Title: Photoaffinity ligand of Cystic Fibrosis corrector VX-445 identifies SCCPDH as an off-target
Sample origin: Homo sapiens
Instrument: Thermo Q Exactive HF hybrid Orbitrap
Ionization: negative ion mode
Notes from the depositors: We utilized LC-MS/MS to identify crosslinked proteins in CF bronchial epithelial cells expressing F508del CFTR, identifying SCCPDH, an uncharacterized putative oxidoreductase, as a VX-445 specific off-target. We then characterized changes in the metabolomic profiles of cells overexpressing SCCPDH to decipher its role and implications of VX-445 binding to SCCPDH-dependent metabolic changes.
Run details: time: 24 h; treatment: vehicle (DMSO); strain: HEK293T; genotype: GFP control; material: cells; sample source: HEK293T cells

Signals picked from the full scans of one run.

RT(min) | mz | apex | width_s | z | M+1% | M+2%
4.42 | 137.873 | 3.9e4 | 5 | - | - | -
4.42 | 197.802 | 3.9e4 | 3 | - | - | -
4.42 | 838.007 | 2.5e4 | 6 | - | - | -
4.42 | 371.015 | 2.3e4 | 6 | - | - | -
4.42 | 285.814 | 2.2e4 | 10 | - | - | -
4.43 | 136.891 | 8.7e4 | 11 | - | - | -
4.43 | 315.833 | 6.4e4 | 11 | - | - | -
4.43 | 286.912 | 3.9e4 | 9 | - | - | -
4.43 | 270.985 | 2.2e4 | 10 | - | - | -
4.43 | 155.865 | 1.6e5 | 12 | - | - | -
4.43 | 331.022 | 3.4e4 | 15 | - | - | -
4.43 | 157.862 | 3.2e4 | 10 | - | - | -
4.43 | 306.704 | 2.6e4 | 4 | - | - | -
4.43 | 417.000 | 2.5e4 | 15 | - | - | -
4.43 | 267.848 | 2.2e4 | 8 | - | - | -
4.44 | 153.868 | 2.3e5 | 6 | - | - | -
4.44 | 160.838 | 5.7e4 | 4 | - | - | -
4.44 | 232.924 | 2.6e4 | 7 | - | - | -
4.44 | 204.989 | 2.4e4 | 10 | - | - | -
4.44 | 177.859 | 2.4e4 | 8 | - | - | -
4.44 | 167.836 | 2.3e4 | 3 | - | - | -
4.44 | 160.838 | 1.3e5 | 2 | - | - | -
4.45 | 340.683 | 8.3e4 | 10 | - | - | -
4.45 | 194.905 | 3.0e4 | 4 | - | - | -
4.45 | 136.861 | 2.7e4 | 13 | - | - | -
4.45 | 844.515 | 2.4e4 | 3 | - | - | -
4.45 | 223.839 | 3.1e4 | 7 | - | - | -
4.46 | 338.686 | 4.2e4 | 9 | - | - | -
4.46 | 140.975 | 3.5e4 | 8 | - | - | -
4.46 | 142.972 | 3.4e4 | 9 | - | - | -
4.46 | 145.013 | 3.0e4 | 3 | - | - | -
4.46 | 298.996 | 2.4e4 | 7 | - | - | -
4.46 | 342.680 | 8.0e4 | 8 | - | - | -
4.46 | 193.813 | 6.1e4 | 7 | - | - | -
4.46 | 210.931 | 5.1e4 | 2 | - | - | -
4.46 | 197.802 | 4.1e4 | 1 | - | - | -
4.46 | 249.019 | 2.8e4 | 8 | - | - | -
4.46 | 165.836 | 6.1e4 | 16 | - | - | -
4.46 | 100.933 | 5.6e4 | 12 | - | - | -
4.46 | 191.816 | 5.6e4 | 9 | - | - | -
4.46 | 304.707 | 4.3e4 | 8 | - | - | -
4.46 | 180.859 | 3.1e4 | 11 | - | - | -
4.46 | 215.032 | 2.7e4 | 6 | - | - | -
4.47 | 160.838 | 5.9e4 | 1 | - | - | -
4.47 | 317.830 | 4.8e4 | 8 | - | - | -
4.47 | 344.677 | 4.3e4 | 6 | - | - | -
4.47 | 302.710 | 3.3e4 | 7 | - | - | -
4.47 | 846.685 | 3.0e4 | 3 | - | - | -
4.47 | 128.891 | 2.9e4 | 10 | - | - | -
4.47 | 213.871 | 2.8e4 | 9 | - | - | -
4.47 | 117.018 | 2.6e4 | 15 | - | - | -
4.47 | 174.998 | 2.3e4 | 10 | - | - | -
4.48 | 381.019 | 3.8e4 | 7 | - | - | -
4.48 | 166.017 | 1.4e5 | 9 | - | - | -
4.48 | 267.010 | 6.0e4 | 13 | - | - | -
4.48 | 195.804 | 3.0e4 | 2 | - | - | -
4.48 | 167.836 | 2.7e4 | 5 | - | - | -
4.48 | 169.833 | 2.4e4 | 3 | - | - | -
4.49 | 168.835 | 5.4e4 | 4 | - | - | -
4.49 | 94.995 | 3.3e4 | 7 | - | - | -
4.49 | 171.845 | 3.1e4 | 6 | - | - | -
4.49 | 129.018 | 2.6e4 | 9 | - | - | -
4.49 | 176.949 | 2.5e4 | 4 | - | - | -
4.49 | 134.942 | 4.9e4 | 6 | - | - | -
4.49 | 177.912 | 4.3e4 | 8 | - | - | -
4.49 | 177.844 | 3.2e4 | 4 | - | - | -
4.49 | 321.018 | 2.4e4 | 6 | - | - | -
4.49 | 199.809 | 2.4e4 | 2 | - | - | -
4.49 | 106.040 | 1.7e5 | 2 | - | - | -
4.50 | 202.997 | 3.5e4 | 14 | - | - | -
4.50 | 173.842 | 3.3e4 | 6 | - | - | -
4.50 | 130.888 | 2.7e4 | 8 | - | - | -
4.50 | 202.802 | 2.3e4 | 7 | - | - | -
4.50 | 147.029 | 1.3e5 | 9 | - | - | -
4.50 | 261.813 | 1.0e5 | 14 | - | - | -
4.50 | 197.802 | 7.3e4 | 5 | - | - | -
4.50 | 96.922 | 6.2e4 | 4 | - | - | -
4.50 | 160.838 | 6.0e4 | 2 | - | - | -
4.51 | 258.819 | 1.4e5 | 14 | - | - | -
4.51 | 220.987 | 4.6e4 | 6 | - | - | -
4.51 | 299.866 | 3.6e4 | 5 | - | - | -
4.51 | 170.829 | 3.0e4 | 7 | - | - | -
4.51 | 188.981 | 2.8e4 | 3 | - | - | -
4.51 | 176.836 | 2.7e4 | 6 | - | - | -
4.51 | 363.028 | 2.4e4 | 5 | - | - | -
4.51 | 168.831 | 1.4e5 | 14 | - | - | -
4.51 | 132.945 | 1.4e5 | 3 | - | - | -
4.51 | 78.959 | 1.3e5 | 13 | - | - | -
4.51 | 253.827 | 1.2e5 | 14 | - | - | -
4.51 | 172.842 | 5.7e4 | 15 | - | - | -
4.51 | 260.816 | 4.9e4 | 14 | - | - | -
4.51 | 297.869 | 3.9e4 | 6 | - | - | -
4.51 | 261.892 | 3.4e4 | 5 | - | - | -
4.51 | 119.907 | 2.7e4 | 7 | - | - | -
4.51 | 346.056 | 2.7e4 | 5 | - | - | -
4.52 | 221.902 | 1.3e5 | 17 | - | - | -
4.52 | 122.886 | 2.3e4 | 14 | - | - | -
4.52 | 159.844 | 2.1e5 | 3 | - | - | -
4.52 | 82.954 | 4.6e4 | 6 | - | - | -
4.52 | 193.907 | 2.3e4 | 6 | - | - | -
4.53 | 152.883 | 5.5e4 | 6 | - | - | -
4.53 | 195.805 | 5.1e4 | 3 | - | - | -
4.53 | 168.835 | 3.7e4 | 1 | - | - | -
4.53 | 146.866 | 2.3e4 | 3 | - | - | -
4.53 | 191.019 | 2.2e4 | 8 | - | - | -
4.53 | 198.808 | 2.1e5 | 5 | - | - | -
4.53 | 70.946 | 9.4e4 | 16 | - | - | -
4.53 | 72.943 | 9.2e4 | 4 | - | - | -
4.53 | 96.922 | 8.7e4 | 3 | - | - | -
4.53 | 211.874 | 3.8e4 | 15 | - | - | -
4.53 | 210.842 | 2.4e4 | 4 | - | - | -
4.53 | 116.003 | 1.8e5 | 3 | - | - | -
4.53 | 179.840 | 7.9e4 | 2 | - | - | -
4.53 | 203.798 | 7.9e4 | 8 | - | - | -
4.53 | 197.038 | 6.6e4 | 3 | - | - | -
4.53 | 215.868 | 4.5e4 | 4 | - | - | -
4.53 | 223.899 | 4.4e4 | 9 | - | - | -
4.53 | 278.073 | 3.3e4 | 3 | - | - | -
4.53 | 153.977 | 2.6e4 | 2 | - | - | -
4.53 | 244.094 | 2.4e4 | 2 | - | - | -
4.53 | 174.828 | 2.2e4 | 4 | - | - | -
4.54 | 118.000 | 1.1e5 | 3 | - | - | -
4.54 | 199.035 | 5.7e4 | 3 | - | - | -
4.54 | 150.886 | 4.6e4 | 5 | - | - | -
4.54 | 280.070 | 4.3e4 | 3 | - | - | -
4.54 | 256.994 | 3.5e4 | 3 | - | - | -
4.54 | 268.801 | 2.6e4 | 7 | - | - | -
4.54 | 282.067 | 2.3e4 | 2 | - | - | -
4.54 | 209.833 | 1.3e5 | 3 | - | - | -
4.54 | 161.849 | 4.5e4 | 3 | - | - | -
4.54 | 254.997 | 3.2e4 | 2 | - | - | -
4.54 | 154.880 | 2.4e4 | 3 | - | - | -
4.55 | 183.834 | 4.1e4 | 4 | - | - | -
4.55 | 213.889 | 4.1e4 | 4 | - | - | -
4.55 | 163.846 | 4.0e4 | 2 | - | - | -
4.55 | 435.007 | 2.4e4 | 4 | - | - | -
4.55 | 124.991 | 2.3e4 | 11 | - | - | -
4.55 | 129.866 | 2.3e4 | 4 | - | - | -
4.55 | 198.808 | 2.3e5 | 2 | 1 | 11 | -
4.55 | 196.811 | 1.8e5 | 2 | 1 | 14 | -
4.55 | 181.837 | 1.5e5 | 2 | - | - | -
4.55 | 197.813 | 7.9e4 | 4 | - | - | -
4.55 | 197.812 | 7.9e4 | 6 | - | - | -
4.55 | 195.816 | 5.6e4 | 6 | - | - | -
4.56 | 195.814 | 1.1e5 | 1 | - | - | -
4.56 | 195.817 | 5.1e4 | 1 | - | - | -
4.56 | 283.068 | 4.9e4 | 4 | - | - | -
4.56 | 154.928 | 3.6e4 | 3 | - | - | -
4.56 | 215.886 | 3.6e4 | 3 | - | - | -
4.56 | 217.865 | 2.4e4 | 5 | - | - | -
4.56 | 203.844 | 2.4e4 | 5 | - | - | -
4.56 | 125.873 | 2.0e5 | 2 | - | - | -
4.56 | 197.803 | 5.3e4 | 2 | - | - | -
4.56 | 597.305 | 3.6e4 | 8 | - | - | -
4.56 | 439.684 | 2.6e4 | 2 | - | - | -
4.56 | 195.805 | 4.8e4 | 4 | - | - | -
4.56 | 443.678 | 2.7e4 | 2 | - | - | -
4.57 | 441.681 | 3.3e4 | 2 | - | - | -
4.59 | 92.928 | 2.1e5 | 3 | - | - | -
4.60 | 119.946 | 2.9e4 | 7 | - | - | -
4.60 | 188.056 | 1.3e5 | 1 | - | - | -
4.60 | 158.846 | 1.1e5 | 5 | - | - | -
4.61 | 315.833 | 4.3e4 | 5 | 1 | 13 | 76
4.61 | 132.867 | 1.9e5 | 4 | - | - | -
4.62 | 126.880 | 3.3e4 | 6 | - | - | -
4.63 | 102.957 | 4.0e4 | 4 | - | - | -
4.63 | 94.995 | 3.3e4 | 9 | - | - | -
4.63 | 187.860 | 7.6e4 | 6 | - | - | -
4.63 | 189.858 | 5.3e4 | 6 | - | - | -
4.63 | 141.867 | 3.2e4 | 5 | - | - | -
4.63 | 132.867 | 2.2e5 | 1 | - | - | -
4.64 | 146.938 | 3.8e4 | 47 | - | - | -
4.66 | 246.015 | 3.8e4 | 6 | - | - | -
4.66 | 267.997 | 3.5e4 | 5 | - | - | -
4.66 | 278.026 | 3.0e4 | 5 | - | - | -
4.67 | 210.038 | 4.5e4 | 6 | - | - | -
4.67 | 256.044 | 2.4e4 | 6 | - | - | -
4.68 | 128.035 | 1.1e5 | 8 | - | - | -
4.68 | 170.045 | 3.9e4 | 7 | - | - | -
4.69 | 144.066 | 5.6e4 | 7 | - | - | -
4.69 | 172.962 | 2.4e4 | 5 | - | - | -
4.69 | 71.014 | 2.7e4 | 5 | - | - | -
4.70 | 115.003 | 2.2e5 | 5 | - | - | -
4.70 | 182.990 | 3.1e4 | 5 | - | - | -
4.72 | 162.839 | 1.3e5 | 2 | - | - | -
4.75 | 597.305 | 5.6e4 | 6 | - | - | -
4.77 | 271.062 | 1.2e5 | 9 | - | - | -
4.77 | 146.965 | 3.9e4 | 12 | - | - | -
4.78 | 264.060 | 5.3e4 | 9 | - | - | -
4.78 | 503.180 | 2.4e4 | 7 | - | - | -
4.79 | 116.050 | 6.7e4 | 8 | - | - | -
4.79 | 207.107 | 5.3e4 | 8 | 1 | 20 | -
4.80 | 413.210 | 6.0e4 | 6 | - | - | -
4.80 | 455.014 | 2.8e4 | 27 | - | - | -
4.80 | 274.089 | 1.7e5 | 11 | - | - | -
4.80 | 129.019 | 1.0e5 | 9 | - | - | -
4.80 | 291.007 | 5.2e4 | 22 | - | - | -
4.80 | 432.173 | 4.3e4 | 7 | 1 | 27 | -
4.80 | 142.050 | 2.9e4 | 5 | - | - | -
4.80 | 410.191 | 2.6e4 | 7 | - | - | -
4.81 | 271.070 | 3.9e4 | 11 | - | - | -
4.81 | 436.196 | 2.7e4 | 6 | - | - | -
4.81 | 307.002 | 2.4e4 | 21 | - | - | -
4.81 | 305.023 | 2.7e4 | 17 | - | - | -
4.81 | 185.006 | 2.6e4 | 11 | - | - | -
4.81 | 369.035 | 2.3e4 | 14 | - | - | -
4.81 | 159.007 | 2.2e4 | 11 | - | - | -
4.81 | 241.010 | 4.5e4 | 15 | - | - | -
4.81 | 373.010 | 4.5e4 | 43 | - | - | -
4.81 | 351.005 | 3.9e4 | 6 | - | - | -
4.81 | 337.029 | 2.9e4 | 17 | - | - | -
4.81 | 381.019 | 2.6e4 | 21 | - | - | -
4.82 | 571.289 | 6.0e4 | 5 | - | - | -
4.82 | 301.012 | 2.4e4 | 15 | - | - | -
4.82 | 275.092 | 2.4e4 | 10 | - | - | -
4.82 | 638.309 | 2.2e4 | 4 | - | - | -
4.82 | 435.192 | 9.7e4 | 8 | - | - | -
4.82 | 393.035 | 4.0e4 | 8 | - | - | -
4.82 | 437.023 | 3.4e4 | 36 | - | - | -
4.82 | 223.020 | 2.4e4 | 13 | - | - | -
4.82 | 205.095 | 2.3e4 | 7 | - | - | -
4.82 | 519.026 | 2.3e4 | 20 | - | - | -
4.82 | 379.231 | 2.2e4 | 5 | - | - | -
4.83 | 409.217 | 3.7e4 | 4 | - | - | -
4.83 | 174.125 | 3.7e4 | 9 | - | - | -
4.83 | 142.992 | 2.4e4 | 21 | - | - | -
4.83 | 146.045 | 5.6e4 | 6 | - | - | -
4.83 | 148.032 | 3.3e4 | 8 | - | - | -
4.83 | 383.015 | 3.1e4 | 22 | - | - | -
4.83 | 127.000 | 2.6e4 | 12 | - | - | -
4.83 | 223.000 | 2.6e4 | 41 | - | - | -
4.83 | 289.012 | 2.2e4 | 18 | - | - | -
4.84 | 359.055 | 1.7e5 | 8 | 1 | 12 | -
4.84 | 154.088 | 1.4e5 | 8 | - | - | -
4.84 | 144.991 | 5.5e4 | 17 | - | - | -
4.84 | 355.020 | 4.8e4 | 21 | - | - | -
4.84 | 106.040 | 3.9e4 | 2 | - | - | -
4.84 | 387.026 | 3.6e4 | 22 | - | - | -
4.84 | 333.018 | 3.2e4 | 20 | - | - | -
4.84 | 128.996 | 3.1e4 | 22 | - | - | -
4.84 | 162.982 | 2.6e4 | 19 | - | - | -
4.84 | 415.021 | 2.4e4 | 18 | - | - | -
4.84 | 451.002 | 2.4e4 | 36 | - | - | -
4.84 | 453.018 | 2.3e4 | 19 | - | - | -
4.84 | 273.017 | 4.3e4 | 17 | - | - | -
4.84 | 431.016 | 2.8e4 | 20 | - | - | -
4.84 | 249.019 | 2.4e4 | 12 | - | - | -
4.84 | 515.015 | 2.3e4 | 24 | - | - | -
4.84 | 258.109 | 2.2e4 | 5 | - | - | -
4.84 | 323.013 | 4.7e4 | 20 | - | - | -
4.84 | 94.995 | 4.7e4 | 13 | - | - | -
4.84 | 232.932 | 4.0e4 | 12 | - | - | -
4.84 | 331.022 | 2.9e4 | 18 | - | - | -
4.84 | 483.008 | 2.4e4 | 22 | - | - | -
4.85 | 267.010 | 5.0e4 | 10 | - | - | -
4.85 | 176.997 | 3.9e4 | 17 | - | - | -
4.85 | 342.076 | 3.2e4 | 12 | - | - | -
4.85 | 180.989 | 2.8e4 | 27 | - | - | -
4.85 | 389.005 | 2.6e4 | 29 | - | - | -
4.85 | 268.110 | 2.6e4 | 8 | - | - | -
4.85 | 181.991 | 8.0e4 | 6 | - | - | -
4.85 | 339.008 | 3.3e4 | 45 | - | - | -
4.85 | 276.991 | 3.0e4 | 17 | - | - | -
4.85 | 358.995 | 2.6e4 | 43 | - | - | -
4.86 | 92.996 | 1.1e5 | 21 | - | - | -
4.86 | 187.941 | 8.7e4 | 12 | - | - | -
4.86 | 101.024 | 4.8e4 | 8 | - | - | -
4.86 | 179.055 | 3.9e4 | 9 | - | - | -
4.86 | 186.998 | 2.6e4 | 16 | - | - | -
4.86 | 497.024 | 2.4e4 | 19 | - | - | -
4.86 | 117.019 | 2.2e4 | 7 | - | - | -
4.86 | 451.039 | 2.2e4 | 15 | - | - | -
4.86 | 132.990 | 2.4e4 | 18 | - | - | -
4.86 | 136.964 | 2.2e4 | 11 | - | - | -
4.87 | 130.992 | 4.1e4 | 26 | - | - | -
4.87 | 349.013 | 4.0e4 | 19 | - | - | -
4.87 | 299.016 | 3.5e4 | 21 | - | - | -
4.87 | 469.029 | 2.3e4 | 23 | - | - | -
4.87 | 486.179 | 2.2e4 | 6 | - | - | -
4.87 | 214.993 | 2.2e4 | 16 | - | - | -
4.87 | 145.013 | 1.2e5 | 8 | - | - | -
4.87 | 401.213 | 2.6e4 | 8 | - | - | -
4.87 | 449.007 | 2.5e4 | 22 | - | - | -
4.87 | 320.998 | 2.2e4 | 7 | - | - | -
4.88 | 352.185 | 5.2e4 | 7 | - | - | -
4.88 | 152.996 | 4.1e4 | 16 | - | - | -
4.88 | 308.998 | 4.1e4 | 41 | - | - | -
4.88 | 209.004 | 4.0e4 | 18 | - | - | -
4.88 | 146.987 | 3.8e4 | 23 | - | - | -
4.88 | 405.016 | 3.5e4 | 20 | - | - | -
4.88 | 162.998 | 3.1e4 | 14 | - | - | -
4.88 | 116.995 | 2.8e4 | 19 | - | - | -
4.88 | 481.013 | 2.6e4 | 20 | - | - | -
4.88 | 317.007 | 4.2e4 | 21 | - | - | -
4.88 | 217.029 | 3.4e4 | 8 | - | - | -
4.88 | 319.002 | 3.2e4 | 29 | - | - | -
4.88 | 188.998 | 2.9e4 | 20 | - | - | -
4.88 | 119.034 | 2.9e4 | 8 | - | - | -
4.88 | 131.009 | 2.6e4 | 6 | - | - | -
4.88 | 212.998 | 2.2e4 | 3 | - | - | -
4.88 | 172.957 | 3.1e4 | 10 | - | - | -
4.88 | 159.029 | 2.7e4 | 5 | - | - | -
4.88 | 406.207 | 2.6e4 | 4 | - | - | -
4.88 | 413.025 | 2.5e4 | 16 | - | - | -
4.89 | 259.001 | 5.3e4 | 39 | - | - | -
4.89 | 205.009 | 2.4e4 | 12 | - | - | -
4.89 | 215.032 | 9.1e4 | 9 | - | - | -
4.89 | 232.059 | 5.7e4 | 12 | - | - | -
4.89 | 418.996 | 2.3e4 | 16 | - | - | -
4.90 | 308.097 | 4.0e4 | 6 | - | - | -
4.90 | 445.176 | 2.4e4 | 7 | - | - | -
4.90 | 487.020 | 2.4e4 | 28 | - | - | -
4.90 | 233.078 | 1.1e5 | 5 | 1 | 8 | -
4.90 | 143.045 | 8.4e4 | 5 | - | - | -
4.90 | 371.015 | 2.3e4 | 44 | - | - | -
4.90 | 419.032 | 2.3e4 | 23 | - | - | -
4.91 | 296.073 | 1.3e5 | 5 | 1 | 10 | -
4.91 | 318.052 | 2.6e4 | 12 | - | - | -
4.91 | 347.071 | 2.9e4 | 5 | - | - | -
4.91 | 297.994 | 2.4e4 | 4 | - | - | -
4.93 | 154.061 | 7.6e4 | 5 | - | - | -
4.93 | 162.838 | 6.2e4 | 4 | - | - | -
4.93 | 242.078 | 4.6e4 | 12 | - | - | -
4.94 | 160.841 | 7.7e4 | 7 | - | - | -
4.95 | 198.074 | 2.7e4 | 3 | - | - | -
4.96 | 276.018 | 2.2e4 | 4 | - | - | -
4.97 | 408.126 | 3.3e4 | 5 | - | - | -
4.98 | 334.998 | 3.1e4 | 22 | - | - | -
4.99 | 176.044 | 1.3e5 | 6 | - | - | -
4.99 | 220.987 | 4.9e4 | 7 | - | - | -
4.99 | 235.003 | 4.5e4 | 19 | - | - | -
4.99 | 252.994 | 3.8e4 | 8 | - | - | -
4.99 | 368.999 | 3.0e4 | 40 | - | - | -
4.99 | 384.994 | 2.4e4 | 21 | - | - | -
5.00 | 112.040 | 8.4e4 | 5 | - | - | -
5.00 | 175.037 | 4.8e4 | 6 | - | - | -
5.00 | 132.029 | 3.1e4 | 5 | - | - | -
5.00 | 399.010 | 3.0e4 | 22 | - | - | -
5.00 | 463.022 | 2.7e4 | 22 | - | - | -
5.00 | 302.991 | 2.4e4 | 9 | - | - | -
5.00 | 114.019 | 1.4e5 | 5 | - | - | -
5.00 | 156.029 | 7.5e4 | 6 | - | - | -
5.00 | 349.089 | 5.4e4 | 4 | 1 | 14 | -
5.00 | 285.000 | 5.0e4 | 19 | - | - | -
5.00 | 202.997 | 3.4e4 | 7 | - | - | -
5.01 | 115.003 | 5.3e4 | 7 | - | - | -
5.01 | 188.981 | 4.0e4 | 6 | - | - | -
5.02 | 568.101 | 5.9e4 | 4 | 1 | 23 | -
5.02 | 268.963 | 6.7e4 | 6 | - | - | -
5.02 | 242.028 | 6.6e4 | 7 | - | - | -
5.02 | 393.053 | 6.6e4 | 6 | - | - | -
5.03 | 273.966 | 4.0e4 | 6 | - | - | -
5.03 | 109.040 | 2.5e4 | 48 | - | - | -
5.04 | 139.050 | 2.4e4 | 6 | - | - | -
5.05 | 264.010 | 7.7e4 | 9 | - | - | -
5.05 | 415.034 | 2.7e4 | 12 | - | - | -
5.05 | 259.018 | 2.7e4 | 8 | - | - | -
5.05 | 331.998 | 2.6e4 | 6 | - | - | -
5.09 | 325.065 | 3.8e4 | 3 | - | - | -
5.09 | 243.062 | 7.6e4 | 6 | - | - | -
5.09 | 162.838 | 1.2e5 | 7 | - | - | -
5.09 | 160.841 | 1.2e5 | 8 | - | - | -
5.11 | 347.047 | 4.2e4 | 6 | - | - | -
5.12 | 280.104 | 5.7e4 | 5 | 1 | 15 | -
5.13 | 257.078 | 6.9e4 | 4 | 1 | 17 | -
5.13 | 430.084 | 4.8e4 | 3 | 1 | 25 | -
5.13 | 255.905 | 3.8e4 | 5 | - | - | -
5.13 | 227.960 | 3.2e4 | 5 | - | - | -
5.13 | 253.908 | 5.6e4 | 5 | - | - | -
5.13 | 213.013 | 8.6e4 | 6 | - | - | -
5.14 | 308.099 | 1.5e5 | 6 | - | - | -
5.14 | 134.865 | 8.4e4 | 15 | - | - | -
5.14 | 247.994 | 3.2e4 | 6 | - | - | -
5.14 | 196.022 | 1.8e5 | 7 | - | - | -
5.16 | 185.993 | 6.8e4 | 7 | - | - | -
5.16 | 164.835 | 3.8e4 | 7 | - | - | -
5.20 | 157.011 | 2.5e4 | 7 | - | - | -
5.21 | 102.956 | 2.7e4 | 6 | - | - | -
5.22 | 116.928 | 4.6e4 | 14 | - | - | -
5.22 | 187.037 | 6.2e4 | 12 | - | - | -
5.23 | 197.066 | 7.1e4 | 15 | - | - | -
5.23 | 276.018 | 5.4e4 | 6 | - | - | -
5.23 | 146.965 | 3.6e4 | 6 | - | - | -
5.23 | 174.955 | 2.4e4 | 17 | - | - | -
5.23 | 180.973 | 2.3e4 | 6 | - | - | -
5.23 | 92.996 | 7.9e4 | 16 | - | - | -
5.23 | 351.009 | 2.9e4 | 26 | - | - | -
5.24 | 198.074 | 7.3e4 | 6 | - | - | -
5.24 | 282.084 | 1.7e5 | 6 | 1 | 11 | -
5.24 | 151.060 | 1.1e5 | 7 | - | - | -
5.24 | 242.052 | 4.8e4 | 6 | - | - | -
5.24 | 94.995 | 4.2e4 | 25 | - | - | -
5.25 | 350.072 | 4.1e4 | 4 | - | - | -
5.25 | 119.034 | 2.7e4 | 7 | - | - | -
5.26 | 107.025 | 3.6e4 | 45 | - | - | -
5.26 | 231.023 | 6.0e4 | 2 | - | - | -
5.26 | 293.049 | 4.4e4 | 5 | - | - | -
5.27 | 204.004 | 2.3e4 | 2 | - | - | -
5.27 | 326.109 | 1.4e5 | 2 | 1 | 11 | -
5.27 | 116.034 | 7.2e4 | 3 | - | - | -
